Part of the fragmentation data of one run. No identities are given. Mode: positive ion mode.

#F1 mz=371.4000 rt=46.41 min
116.9680[263]
118.9836[25]
159.0147[29]
192.8973[24]
195.0360[1000]
268.9497[78]
310.9964[57]
329.0072[35]
353.0436[23]

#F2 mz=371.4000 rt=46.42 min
129.0170[118]
171.1705[100]
195.0667[281]
203.2388[87]
241.2169[94]
245.2643[88]
259.1897[332]
295.0328[99]
311.0979[127]
315.2968[112]
329.0672[1000]
353.1404[497]
354.1299[101]
355.1321[438]

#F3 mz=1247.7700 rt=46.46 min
323.2918[447]
361.3463[510]
691.3828[477]
725.5774[587]
882.6992[983]
883.7322[431]
891.6354[383]
921.6321[439]
991.8054[414]
1044.9963[1000]
1046.1022[511]
1091.1295[491]
1216.8126[392]
1239.4331[871]

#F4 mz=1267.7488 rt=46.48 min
730.3427[77]
902.8007[1000]
903.7722[162]
1064.8806[731]
1065.8773[122]

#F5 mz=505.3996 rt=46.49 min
193.2224[29]
235.2524[26]
283.2719[30]
393.4840[32]
417.4789[79]
445.4602[84]
448.4774[64]
449.4601[200]
459.4836[70]
463.3523[30]
469.5756[106]
487.5346[1000]
488.5736[79]
497.0833[51]

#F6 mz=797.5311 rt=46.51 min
306.0297[103]
339.3147[346]
361.2473[264]
457.3349[477]
458.2637[801]
459.3100[1000]
460.3448[628]
461.3551[375]
625.6497[247]
699.7358[78]
737.6840[97]
738.7217[99]
761.7705[63]
779.6680[810]

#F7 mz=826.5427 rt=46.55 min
184.0671[516]
199.1256[113]
200.2336[56]
256.2504[42]
423.3401[63]
470.3482[40]
641.6977[102]
643.7247[52]
686.5389[41]
767.6486[153]
768.6360[61]
792.6670[36]
808.7903[1000]
809.7101[49]

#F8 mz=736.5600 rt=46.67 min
94.8907[42]
167.1078[45]
182.0452[40]
184.0731[1000]
185.0769[159]
196.0735[54]
245.8120[41]
251.7641[44]
340.3557[75]
549.4888[76]
550.4890[97]
551.4932[413]
701.0890[44]

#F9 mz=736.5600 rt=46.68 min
184.1016[31]
549.7178[196]
550.6194[217]
551.6050[1000]
552.2428[86]
678.7374[179]
718.7646[53]
719.6384[21]

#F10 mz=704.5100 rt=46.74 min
184.0732[1000]
185.0769[239]
186.0776[103]

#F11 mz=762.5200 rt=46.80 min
155.0101[39]
184.0731[1000]
185.0766[123]
186.0776[47]
309.2775[33]
577.5087[85]
762.5108[103]

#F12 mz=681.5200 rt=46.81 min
124.9999[22]
184.0732[1000]
185.0769[375]
186.0775[316]
187.0808[46]

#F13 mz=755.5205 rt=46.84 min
184.0526[85]
337.2567[179]
339.3397[147]
527.5725[73]
555.4915[45]
569.5405[51]
583.6578[51]
601.6613[83]
663.6740[237]
681.5745[529]
696.7067[55]
697.6990[139]
737.6351[1000]
738.5450[64]

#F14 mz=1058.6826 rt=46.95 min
309.3706[101]
323.2674[83]
554.5640[217]
572.5813[1000]
573.7615[39]
642.5390[35]
734.6365[170]
763.5771[84]
809.6002[92]
896.7239[345]
912.8083[38]
939.9952[39]
1040.6736[237]
1041.9745[212]

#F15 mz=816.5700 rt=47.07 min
184.0058[228]
283.1133[83]
437.3042[72]
461.3442[276]
463.3431[410]
575.6029[74]
599.6840[77]
631.7000[1000]
700.7217[71]
729.6526[63]
780.6887[78]
782.7762[132]
798.7180[928]
799.7104[163]

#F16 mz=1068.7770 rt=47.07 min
99.0441[25]
111.0442[23]
227.2006[597]
255.2317[1000]
283.2632[640]

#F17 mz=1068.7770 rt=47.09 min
227.1999[351]
255.2115[984]
256.0575[32]
283.2773[1000]
415.4157[28]
515.3851[31]
559.4894[20]
587.5551[25]
1051.4165[50]
1052.0181[128]

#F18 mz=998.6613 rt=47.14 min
512.6180[1000]
673.6449[37]
674.6932[165]
836.7018[388]
963.8071[22]
980.8341[56]
981.9919[23]

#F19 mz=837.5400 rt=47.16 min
115.9484[38]
123.0349[44]
180.1209[43]
184.0731[1000]
184.9739[37]
185.0772[115]
207.9576[42]
286.9919[113]
361.6873[37]
424.6959[40]
462.3477[43]
481.2110[70]
553.8995[38]
772.5003[43]

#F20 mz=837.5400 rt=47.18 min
184.0566[135]
475.3864[254]
481.3244[365]
498.5343[152]
499.3849[724]
524.8025[262]
548.6711[154]
577.6971[198]
652.6608[177]
761.9224[183]
778.8518[292]
779.6893[486]
805.6422[147]
819.7867[1000]

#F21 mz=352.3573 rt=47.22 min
97.1085[168]
128.1422[175]
142.1337[184]
170.1909[227]
184.1511[311]
198.2387[404]
212.2095[222]
240.2837[377]
268.2874[535]
295.3024[306]
310.3676[216]
321.3495[370]
334.3622[1000]
335.4082[303]

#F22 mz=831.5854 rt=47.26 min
183.9779[120]
283.0061[1000]
493.4100[205]
495.4791[237]
519.6001[92]
549.6304[461]
571.6224[756]
646.6913[98]
771.8827[136]
772.8002[123]
773.8452[130]
797.9390[96]
813.8522[700]
814.6172[97]

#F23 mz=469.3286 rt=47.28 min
138.1142[103]
139.1532[70]
171.1779[89]
183.1454[243]
184.1320[256]
185.1824[70]
267.3172[72]
329.2375[620]
351.4016[61]
355.4095[94]
411.4887[107]
424.4921[154]
451.4751[1000]
452.4811[406]

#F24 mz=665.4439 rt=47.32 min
184.0753[89]
347.3465[325]
348.3219[120]
540.9059[165]
541.7379[154]
553.4417[98]
605.7004[116]
606.8719[85]
607.5123[858]
608.4822[428]
609.4597[1000]
646.7908[216]
647.7009[329]
648.6820[141]

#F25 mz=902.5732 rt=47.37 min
95.0848[63]
104.0682[63]
110.9975[61]
133.0857[68]
184.0733[292]
227.2006[1000]
228.2041[138]
255.2361[61]
266.9575[72]
322.6883[63]
374.8636[70]
442.9152[59]
769.9474[64]
817.4943[361]

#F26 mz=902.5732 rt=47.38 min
227.1872[252]
228.2823[118]
309.2099[114]
574.6708[100]
717.7882[429]
727.4701[138]
761.6969[89]
817.6227[1000]
842.2861[104]
867.7406[100]
868.7909[217]
870.9706[99]
884.8501[532]
885.8890[120]

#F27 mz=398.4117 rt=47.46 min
199.2113[212]
218.9811[111]
267.2837[126]
272.2980[196]
283.2950[155]
299.3037[1000]
337.3940[142]
338.4101[631]
339.2751[136]
342.7125[169]
356.4228[145]
363.3575[400]
370.6612[176]
389.9634[82]

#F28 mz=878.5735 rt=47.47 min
184.0734[184]
227.2029[75]
286.9899[1000]
305.0005[102]
319.1196[48]
452.3733[49]
464.1023[49]
475.4531[47]
522.2154[50]
545.4496[48]
666.3679[52]
703.2352[53]
788.8557[51]
838.5513[56]

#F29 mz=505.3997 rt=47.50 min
229.2523[38]
283.2449[49]
361.4215[36]
417.4260[64]
429.7776[35]
433.6539[49]
445.5239[92]
446.4375[37]
447.3110[48]
449.4001[42]
459.4646[51]
460.7013[39]
487.5370[1000]
488.3471[130]

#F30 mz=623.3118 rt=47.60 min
267.2376[479]
322.0507[297]
567.3977[109]
604.0802[20]
604.7102[42]
606.2089[1000]
606.8605[38]

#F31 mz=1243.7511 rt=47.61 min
359.1948[100]
518.5583[107]
707.9583[155]
895.6034[133]
929.8635[227]
930.8855[197]
955.9080[113]
971.9882[172]
1089.0786[212]
1184.0380[118]
1207.9155[144]
1210.9814[149]
1225.9064[1000]
1227.1290[251]

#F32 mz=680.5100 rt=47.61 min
124.9996[53]
184.0732[1000]
185.0768[265]
186.0776[138]

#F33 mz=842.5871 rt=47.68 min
104.1068[43]
124.9375[38]
125.0003[34]
184.0732[1000]
264.2686[317]
461.1996[46]
463.2196[141]
464.2218[106]
479.2204[41]
485.2011[82]
486.1985[38]
489.2379[68]
507.2416[54]
756.1980[39]

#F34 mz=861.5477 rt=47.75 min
479.2750[238]
481.2877[139]
497.2580[598]
501.3549[310]
519.5442[123]
537.7189[139]
575.5472[242]
581.5759[153]
600.6566[136]
601.6295[1000]
603.6906[161]
676.8013[474]
843.6974[725]
844.7983[166]

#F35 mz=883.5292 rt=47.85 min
283.0455[780]
601.6157[375]
621.5483[29]
622.7857[61]
623.6348[1000]
641.6581[65]

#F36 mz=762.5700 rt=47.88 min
184.0732[1000]
185.0769[108]
186.0777[37]
264.2674[21]
339.2905[21]
575.5047[46]
576.5071[65]
577.5095[322]
621.5452[22]

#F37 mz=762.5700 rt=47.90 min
184.1060[63]
575.6401[135]
576.6143[196]
577.6683[1000]
578.5933[25]
621.7629[52]
704.6830[112]
744.6963[34]

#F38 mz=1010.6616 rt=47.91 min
488.7607[47]
506.7653[283]
524.5011[97]
686.6664[66]
830.8586[197]
848.9269[149]
951.9314[62]
953.1403[79]
974.9962[69]
983.7848[50]
991.3966[50]
992.7661[1000]
993.8479[92]
1002.2815[64]

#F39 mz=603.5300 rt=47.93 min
245.2563[240]
247.2221[215]
263.2863[361]
264.2155[455]
265.2313[1000]
266.2421[803]
319.3686[465]
320.3407[674]
321.2906[459]
322.3765[543]
340.3498[310]
528.5793[329]
529.6257[306]
585.6949[620]

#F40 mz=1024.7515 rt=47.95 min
99.0440[32]
111.0441[34]
133.0858[27]
155.0701[29]
227.2005[979]
255.2317[995]
283.2632[1000]
309.2786[25]

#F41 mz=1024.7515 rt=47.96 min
227.1612[442]
255.2055[626]
283.2667[1000]
487.4326[21]
515.4672[21]
543.5581[20]
1006.9156[24]
1007.9053[124]

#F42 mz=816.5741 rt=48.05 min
184.0882[376]
413.4715[68]
534.2977[53]
556.7069[70]
610.4852[58]
623.8086[60]
631.7913[786]
704.6360[54]
729.7374[92]
758.3826[57]
780.8605[260]
782.7305[194]
798.6965[1000]
799.7323[153]

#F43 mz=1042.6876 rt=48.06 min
538.5932[169]
556.6281[1000]
557.4656[28]
718.7091[270]
821.6432[26]
880.0841[73]
880.7688[423]
951.4027[71]
952.0131[22]
1024.7386[70]

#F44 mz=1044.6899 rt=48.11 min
538.6744[182]
539.5581[167]
540.7061[110]
556.6505[474]
557.6107[959]
558.6458[1000]
718.8372[107]
719.7581[171]
720.6814[252]
823.6573[54]
881.7906[150]
882.7705[659]
953.8184[129]
1026.8359[120]

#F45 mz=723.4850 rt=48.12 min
103.0390[46]
146.0134[34]
146.9812[136]
184.0731[1000]
185.0769[180]
186.0752[54]
309.2801[90]
344.2851[39]
450.2990[45]
514.7201[37]
540.4741[639]
595.5584[34]
664.4650[204]
718.7151[38]

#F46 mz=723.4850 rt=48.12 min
184.1248[229]
185.1949[52]
364.4252[98]
390.3992[174]
391.3474[93]
450.5038[52]
596.7790[54]
609.6824[91]
663.5820[74]
664.6376[1000]
665.5599[64]
704.7698[92]
705.6671[311]
706.6692[141]

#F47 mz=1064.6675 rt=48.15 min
527.2489[33]
902.8516[1000]
903.8306[465]

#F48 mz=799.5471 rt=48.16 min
184.0830[57]
339.3304[268]
363.4363[247]
609.6939[69]
614.6771[38]
627.6036[564]
701.7942[380]
707.7285[65]
712.6635[40]
725.7417[61]
740.4719[95]
743.7590[53]
763.7236[51]
781.6827[1000]

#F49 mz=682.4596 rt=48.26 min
340.3680[285]
341.4230[739]
342.3505[495]
343.3738[183]
525.5922[543]
541.7057[153]
601.6453[161]
619.6362[551]
626.5325[175]
637.5989[734]
647.6278[154]
664.0016[156]
664.6649[696]
665.6301[1000]

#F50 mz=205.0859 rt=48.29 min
86.1046[23]
123.1218[42]
129.1008[59]
135.0818[313]
147.1376[83]
148.0230[129]
149.0876[1000]
164.1000[117]
185.2194[56]
187.2056[357]

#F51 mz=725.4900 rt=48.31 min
184.1144[183]
255.2637[225]
309.3737[285]
361.3525[445]
362.3226[287]
364.3127[1000]
365.2834[729]
584.6111[136]
664.6578[132]
665.6432[957]
666.6147[487]
667.5417[137]
706.7275[321]
707.6627[578]

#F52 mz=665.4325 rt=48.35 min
553.4114[33]
591.4895[142]
609.4647[407]
647.5386[1000]
648.2593[71]

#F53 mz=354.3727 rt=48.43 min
103.1046[1000]
175.0735[597]
254.2724[23]
256.2964[38]
267.1873[22]
336.4111[210]
337.2954[454]

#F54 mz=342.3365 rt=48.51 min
282.3156[114]
283.3186[1000]

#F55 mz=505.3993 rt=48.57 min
163.2086[258]
281.2051[284]
283.2062[272]
320.8394[316]
323.3772[487]
363.3629[293]
393.9763[507]
403.3242[408]
417.1805[696]
429.7499[389]
460.6584[404]
462.4100[239]
473.6856[524]
488.3670[1000]

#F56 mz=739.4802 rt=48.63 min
95.0851[28]
121.1021[21]
184.0732[1000]
185.0767[116]
186.0778[40]
207.9973[30]
227.2014[21]
256.2357[28]
341.3047[28]
390.4146[35]
488.3856[58]
529.9613[20]
599.5060[32]

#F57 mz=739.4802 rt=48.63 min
183.9919[668]
185.0903[150]
364.3387[233]
377.3772[474]
475.5052[188]
488.5443[249]
598.3656[227]
599.6708[955]
680.5928[202]
681.5743[372]
695.6229[188]
721.7451[233]
722.6228[1000]
723.6593[216]

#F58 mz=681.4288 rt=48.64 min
184.0733[970]
185.0769[413]
186.0777[460]
187.0810[96]
481.2131[153]
495.2700[103]
513.2402[1000]
535.2968[227]
537.2760[279]
569.3024[828]
591.3598[237]
593.3383[171]
625.3649[233]
647.4206[169]

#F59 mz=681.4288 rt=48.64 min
184.0959[63]
185.0534[33]
186.0569[30]
569.4035[169]
591.5097[34]
625.4773[1000]
626.2398[41]
647.5424[123]

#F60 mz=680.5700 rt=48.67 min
184.0732[1000]
185.0768[347]
186.0775[283]
187.0811[39]

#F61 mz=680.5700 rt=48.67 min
184.0202[1000]
185.0265[454]
186.0336[340]
186.9937[44]
523.5113[22]
624.5887[34]
662.6396[108]
663.6661[26]

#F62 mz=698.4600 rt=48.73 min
362.3197[147]
388.3610[89]
603.3201[21]
638.5599[84]
639.6374[86]
680.7145[140]
681.5745[1000]
682.4319[24]

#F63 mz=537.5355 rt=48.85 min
149.0448[664]
167.0538[198]
281.0507[448]
282.0510[501]
299.0619[1000]
300.0622[936]
342.0248[106]
344.9776[100]
345.9744[215]
359.0255[98]
360.0282[87]
415.0392[150]
416.0352[704]
425.3315[81]

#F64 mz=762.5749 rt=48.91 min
184.0174[98]
185.0690[29]
575.6403[144]
576.6169[223]
577.6240[1000]
578.5306[22]
621.5341[138]
703.6650[23]
704.6794[608]
705.5381[21]
744.7072[90]

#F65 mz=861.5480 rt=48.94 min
518.6025[39]
519.6002[116]
521.7913[37]
537.7084[112]
601.6963[1000]
602.9907[55]
619.6051[41]
676.8816[169]
699.7142[38]
729.6593[48]
730.7562[621]
829.7803[47]
843.8822[169]
844.8171[118]

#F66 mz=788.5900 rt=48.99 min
184.0558[197]
601.6271[100]
602.6492[184]
603.6135[1000]
730.6302[234]
770.7087[43]

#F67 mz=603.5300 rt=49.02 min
145.0324[192]
177.1188[296]
240.1626[259]
265.2235[443]
271.2666[367]
272.2455[359]
313.3102[459]
314.2798[435]
315.3448[195]
321.3725[201]
345.2824[523]
346.2968[1000]
347.2901[325]
585.5971[404]

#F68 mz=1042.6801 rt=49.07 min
536.6672[69]
537.7399[50]
538.7897[127]
556.6565[123]
632.6774[41]
700.6967[49]
880.0770[44]
880.8531[29]
951.6771[131]
952.6582[30]
984.9127[30]
1023.0389[31]
1024.8685[1000]
1025.7300[42]

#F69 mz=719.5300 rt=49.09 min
184.0704[706]
227.2234[90]
311.3261[227]
312.3502[192]
408.4344[86]
536.6991[100]
549.6761[259]
550.5955[78]
659.6636[83]
660.6060[1000]
661.6238[124]
700.8876[121]
701.6919[302]
702.6121[81]

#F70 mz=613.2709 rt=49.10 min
239.2259[473]
339.9927[223]
356.1036[23]
357.1193[30]
358.1093[23]
594.6843[49]
596.2346[1000]

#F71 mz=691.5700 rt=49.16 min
184.0732[1000]
185.0769[255]
186.0777[114]

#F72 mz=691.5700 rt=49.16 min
184.0370[1000]
184.9803[305]
185.9931[133]
672.6855[34]
673.6544[152]

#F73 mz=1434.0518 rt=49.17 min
704.6164[831]
705.4884[25]
718.7438[124]
729.7954[21]
730.6642[1000]
731.4429[37]
744.6632[127]
887.7136[45]
913.7953[42]
1375.3363[66]

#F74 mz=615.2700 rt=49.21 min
239.3033[263]
241.2220[120]
340.2762[90]
341.1411[32]
341.9991[194]
353.3787[22]
356.0165[20]
485.2238[22]
596.7756[64]
598.2072[1000]

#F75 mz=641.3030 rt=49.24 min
227.2551[113]
517.4684[128]
542.6788[144]
543.5591[89]
565.8441[89]
578.6262[87]
581.7493[102]
585.4773[1000]
596.3279[773]
597.1060[111]
605.5275[124]
622.6962[513]
623.6423[560]
624.6682[127]

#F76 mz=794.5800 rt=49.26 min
184.0654[170]
227.2464[54]
313.3110[95]
339.3546[155]
609.7443[345]
611.5428[112]
619.5664[74]
653.6665[1000]
661.7479[53]
734.7638[76]
735.7693[181]
749.6252[78]
776.7560[281]
777.8400[68]

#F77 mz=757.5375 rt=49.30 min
95.0853[21]
98.9836[30]
109.1025[22]
155.0102[217]
184.0731[1000]
185.0768[231]
186.0774[142]
199.1336[29]
208.0002[25]
265.2530[47]
339.2891[286]
690.5730[23]

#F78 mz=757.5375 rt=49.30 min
184.1013[202]
185.0471[50]
186.1182[22]
265.2995[52]
339.3527[1000]
419.3334[128]
598.7416[31]
599.6802[21]
665.6807[53]
670.7212[22]
681.6803[35]
683.6963[106]
739.6713[787]
740.6853[22]

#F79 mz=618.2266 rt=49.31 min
341.3847[109]
505.4529[73]
506.5646[165]
555.3873[70]
558.0216[121]
558.7628[110]
559.6616[110]
560.5565[108]
573.6030[78]
582.9299[109]
599.6243[633]
600.6398[1000]
601.4995[94]
609.3885[109]

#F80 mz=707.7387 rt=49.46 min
184.0991[1000]
185.1317[113]
186.1855[97]
356.3666[193]
523.5900[58]
551.7660[145]
567.7014[80]
597.6704[93]
645.6619[96]
648.7012[46]
652.6144[89]
663.6317[165]
690.6338[658]
691.7509[163]

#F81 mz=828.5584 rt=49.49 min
184.0985[255]
472.2631[94]
476.4821[232]
573.5822[115]
601.6660[97]
643.6633[88]
743.6696[144]
768.7059[303]
770.7168[141]
783.8553[79]
794.7958[143]
796.6132[59]
810.6653[1000]
811.7090[179]

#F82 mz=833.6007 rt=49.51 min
265.0164[33]
283.0236[1000]
339.3354[45]
355.1414[35]
356.1304[33]
415.2464[31]
495.3613[246]
551.6448[293]
573.5884[176]
577.3459[44]
591.5956[63]
595.6729[31]
648.7344[41]
815.7393[177]

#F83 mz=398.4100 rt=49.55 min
127.1526[108]
128.1543[118]
240.2936[68]
268.1474[51]
281.1713[63]
282.6861[53]
294.3188[123]
299.1520[1000]
336.8331[60]
353.3905[195]
362.3060[88]
363.4152[136]
381.4178[469]
382.4186[100]

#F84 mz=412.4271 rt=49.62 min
167.1349[142]
285.2911[43]
300.3527[659]
301.2918[340]
351.4022[94]
353.4080[41]
356.2955[72]
366.3936[102]
367.3501[75]
370.3813[127]
376.4448[58]
377.4422[1000]
380.7812[53]
395.4396[948]

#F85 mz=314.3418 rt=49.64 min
296.3581[1000]
297.2639[32]

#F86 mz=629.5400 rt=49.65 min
178.2236[294]
265.3145[452]
266.3051[500]
272.3253[630]
322.3316[403]
323.3620[309]
339.3537[295]
340.3458[761]
345.3679[509]
346.3579[1000]
347.3441[449]
537.6818[270]
555.6241[341]
611.6224[871]

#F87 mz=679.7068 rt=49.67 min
184.0731[646]
185.0769[186]
186.0778[94]
310.0548[23]
340.3570[909]
341.3600[1000]
381.0948[21]
381.3621[27]
496.9922[24]
568.3266[25]

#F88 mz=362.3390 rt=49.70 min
141.0861[218]
221.1839[240]
233.2518[236]
237.2660[229]
245.2511[342]
299.2168[412]
302.2402[516]
303.2466[211]
306.2512[674]
307.1874[782]
317.3725[752]
320.3579[307]
333.3462[432]
345.3746[1000]

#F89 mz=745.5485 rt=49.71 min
184.0088[823]
311.3302[193]
312.3116[228]
336.2244[173]
406.3476[349]
407.3854[375]
562.6570[183]
575.5979[403]
604.6470[534]
685.4816[536]
686.6627[941]
687.6616[188]
727.6344[1000]
728.6958[211]

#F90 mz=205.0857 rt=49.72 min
109.1467[103]
128.9466[44]
131.0399[52]
135.0979[190]
143.1432[56]
146.1207[40]
148.0591[99]
149.0422[1000]
163.1710[349]
164.0602[97]
169.1488[112]
175.1188[37]
177.1301[129]
187.2291[479]

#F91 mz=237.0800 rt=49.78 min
116.9679[537]
134.9784[76]
152.9890[21]
195.0359[1000]
237.0830[132]

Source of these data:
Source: Homo sapiens
Instrument: LTQ Orbitrap Velos
Study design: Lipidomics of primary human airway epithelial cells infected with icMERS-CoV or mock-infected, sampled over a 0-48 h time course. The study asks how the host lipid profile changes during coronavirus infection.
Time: 0 h
Treatment: icMERS-CoV infection
Method: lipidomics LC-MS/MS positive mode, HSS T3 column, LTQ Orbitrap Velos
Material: primary human airway epithelial cells
Data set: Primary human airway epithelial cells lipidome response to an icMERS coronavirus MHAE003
